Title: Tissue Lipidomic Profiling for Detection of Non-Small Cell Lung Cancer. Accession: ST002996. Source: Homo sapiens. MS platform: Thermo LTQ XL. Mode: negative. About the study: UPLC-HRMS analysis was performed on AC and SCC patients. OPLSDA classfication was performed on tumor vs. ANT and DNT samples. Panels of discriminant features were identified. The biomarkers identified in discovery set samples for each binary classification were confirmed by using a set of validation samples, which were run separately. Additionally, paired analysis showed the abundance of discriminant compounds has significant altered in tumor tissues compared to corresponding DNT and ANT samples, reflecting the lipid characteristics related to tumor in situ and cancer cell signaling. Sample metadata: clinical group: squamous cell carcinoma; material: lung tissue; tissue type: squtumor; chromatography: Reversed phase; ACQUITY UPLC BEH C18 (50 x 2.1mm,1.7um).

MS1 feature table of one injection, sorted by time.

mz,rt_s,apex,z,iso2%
792.5359,852,1.6e5,-,-
1191.7813,852,1.4e5,-,-
1057.7482,852,1.4e5,1,-
1002.7545,852,1.3e5,1,-
1083.7652,852,1.1e5,1,-
990.7166,852,6.9e4,-,-
1109.7796,852,6.2e4,-,-
170.0461,852,5.2e4,-,-
177.8591,852,4.9e4,-,-
834.6404,853,4.9e5,1,-
758.6065,853,1.7e5,-,-
278.0928,853,1.2e5,-,-
814.6336,853,1.1e5,-,-
1185.7366,853,8.9e4,-,-
976.7381,853,8.4e4,-,-
1126.7398,853,7.0e4,-,-
201.0410,853,5.8e4,-,-
199.0617,854,8.2e4,-,-
188.0457,854,7.6e4,-,-
369.1211,854,6.4e4,-,-
836.5453,854,5.8e4,-,-
870.7043,855,2.5e5,1,-
221.0463,855,8.4e4,-,-
168.0557,855,8.1e4,-,-
1192.7869,855,6.7e4,-,-
159.0190,855,5.7e4,-,-
151.0502,855,4.9e4,-,-
652.6256,856,4.5e5,1,-
341.1262,856,3.4e5,-,-
992.7334,856,2.4e5,1,-
704.6566,856,2.1e5,1,-
984.6891,856,1.7e5,1,-
1028.7700,856,1.4e5,1,-
181.0623,856,1.1e5,-,-
1010.7049,856,1.1e5,1,-
952.7389,856,6.8e4,-,-
139.0137,856,5.7e4,-,-
235.0622,856,5.3e4,-,-
932.6906,856,5.2e4,-,-
746.6282,857,1.7e5,1,-
958.6739,857,1.2e5,-,-
120.0554,857,1.2e5,-,-
195.0668,857,9.5e4,-,-
101.8575,857,6.4e4,-,-
184.0618,857,5.9e4,-,-
145.0509,859,1.3e5,-,-
978.7548,859,1.1e5,1,-
1046.7744,859,9.9e4,1,-
907.6770,859,6.5e4,-,-
101.8555,859,4.9e4,-,-
683.6392,860,1.5e5,-,-
266.0881,860,1.2e5,-,-
933.6930,860,7.7e4,-,-
737.6424,861,4.1e5,-,-
1033.7491,861,1.6e5,-,-
802.5585,861,1.6e5,1,-
187.0616,861,8.5e4,-,-
121.0030,861,7.6e4,-,-
174.0300,861,7.4e4,-,-
768.5557,861,7.2e4,-,-
171.1018,861,6.8e4,-,-
104.0240,861,6.6e4,-,-
177.0185,861,6.5e4,-,-
170.0714,861,6.3e4,-,-
221.1541,861,5.7e4,-,-
213.0411,861,5.6e4,-,-
900.7129,862,3.8e5,-,-
960.7448,862,1.9e5,1,-
171.0190,862,1.0e5,-,-
701.5127,862,8.2e4,-,-
144.0654,862,7.6e4,-,-
117.0185,862,7.2e4,-,-
297.2434,862,6.4e4,-,-
118.0285,862,5.9e4,-,-
115.0387,862,5.7e4,-,-
1165.7701,862,5.1e4,-,-
854.6663,863,5.6e5,1,-
738.6642,863,4.0e5,-,-
986.7592,863,2.9e5,1,-
733.6469,863,2.5e5,1,-
955.7121,863,1.4e5,-,-
173.6603,863,1.1e5,-,-
136.8905,863,8.2e4,-,-
260.9832,863,7.4e4,-,-
1035.7642,864,3.3e5,1,28
983.7335,864,2.8e5,1,29
808.6133,864,2.3e5,1,-
838.6962,864,2.3e5,1,-
1059.7647,864,1.6e5,1,-
183.0667,864,1.1e5,-,-
158.9775,864,1.0e5,-,-
160.0142,864,8.6e4,-,-
802.6310,864,7.8e4,-,-
212.0459,864,7.4e4,-,-
161.0095,864,6.5e4,-,-
794.5706,864,6.3e4,-,-
700.5289,864,5.3e4,-,-
189.0074,866,2.1e5,-,-
724.6468,866,1.3e5,-,-
1085.7785,866,1.1e5,-,-
181.0775,866,1.0e5,-,-
878.6643,866,9.4e4,1,-
366.9402,866,6.6e4,-,-
749.6420,866,6.2e4,-,-
724.9108,866,6.1e4,-,-
1170.7669,867,1.5e5,-,-
896.6380,867,1.3e5,1,-
242.9432,867,7.3e4,-,-
154.0400,867,7.0e4,-,-
876.6921,867,6.8e4,-,-
901.6727,867,6.0e4,-,-
962.7583,867,5.8e4,-,-
175.0614,867,5.0e4,-,-
901.7151,868,2.9e5,-,-
817.5803,868,6.1e4,-,-
884.7202,869,4.7e5,1,19
131.0352,869,1.2e5,-,-
1123.7818,869,9.2e4,1,-
147.0552,869,8.9e4,-,-
196.0620,869,8.0e4,-,-
729.5644,869,6.7e4,-,-
756.6721,869,6.3e4,-,-
174.8600,869,5.3e4,-,-
900.6695,870,1.1e5,-,-
1086.7838,870,8.4e4,-,-
927.7274,870,7.7e4,-,-
157.0397,870,7.7e4,-,-
666.6403,870,7.2e4,-,-
1149.7972,870,7.2e4,1,-
223.1334,870,5.7e4,-,-
196.0508,870,5.6e4,-,-
1004.7707,871,2.3e5,1,-
904.7021,871,7.4e4,-,-
126.0184,871,5.0e4,-,-
195.0305,871,4.8e4,-,-
765.6417,873,4.6e5,1,-
698.6582,873,3.0e5,-,-
714.6456,873,1.9e5,-,-
954.7551,873,1.1e5,-,-
790.6515,873,9.7e4,-,-
687.6290,873,8.9e4,-,-
1057.8012,873,7.0e4,-,-
1056.8022,873,6.1e4,-,-
931.7224,873,5.6e4,-,-
154.0135,873,5.2e4,-,-
779.5597,874,9.0e4,-,-
112.9882,874,8.0e4,-,-
221.0818,874,5.6e4,-,-
1030.7864,875,2.4e5,1,-
876.7087,875,2.2e5,1,-
902.7202,875,1.7e5,1,-
994.7484,875,1.2e5,-,-
776.6391,876,4.3e5,1,16
980.7702,876,2.9e5,1,-
698.6232,876,2.3e5,1,-
838.6688,876,1.4e5,1,-
143.0239,876,1.1e5,-,-
193.0511,876,6.0e4,-,-
1189.7675,876,5.4e4,-,-
725.6425,877,2.7e5,1,-
812.6550,877,2.5e5,1,29
1006.7844,877,2.3e5,1,23
145.0396,877,1.2e5,-,-
1087.7947,877,1.1e5,-,-
738.6635,878,3.8e5,-,-
806.6501,878,2.3e5,1,-
728.6337,878,2.1e5,1,-
755.6528,878,1.7e5,1,-
239.0282,878,1.5e5,-,-
1061.7779,878,1.4e5,1,-
161.0346,878,1.2e5,-,-
820.5697,878,1.1e5,-,-
740.6756,878,1.0e5,-,-
847.6621,878,9.6e4,1,-
786.6387,878,7.1e4,-,-
187.0252,878,5.7e4,-,-
173.0347,878,5.4e4,-,-
151.0502,878,4.6e4,-,-
970.7495,880,4.1e5,1,26
1020.7628,880,8.2e4,-,-
131.0701,880,5.3e4,-,-
691.6084,880,5.0e4,-,-
159.0664,881,1.0e5,-,-
125.0231,881,5.6e4,-,-
1011.7651,882,4.7e5,1,25
985.7495,882,2.5e5,-,-
143.0702,882,5.2e4,-,-
127.0371,882,4.9e4,-,-
139.0137,882,4.7e4,-,-
680.6571,883,4.0e5,1,-
1037.7804,883,2.9e5,1,-
988.7755,883,2.5e5,1,27
1015.7911,883,1.8e5,-,-
1014.7905,883,1.8e5,-,-
996.7645,883,1.3e5,1,-
186.0664,883,8.5e4,-,-
986.7052,883,7.7e4,-,-
706.6727,883,7.7e4,1,-
1012.7205,883,7.5e4,1,-
1063.7932,883,7.2e4,-,-
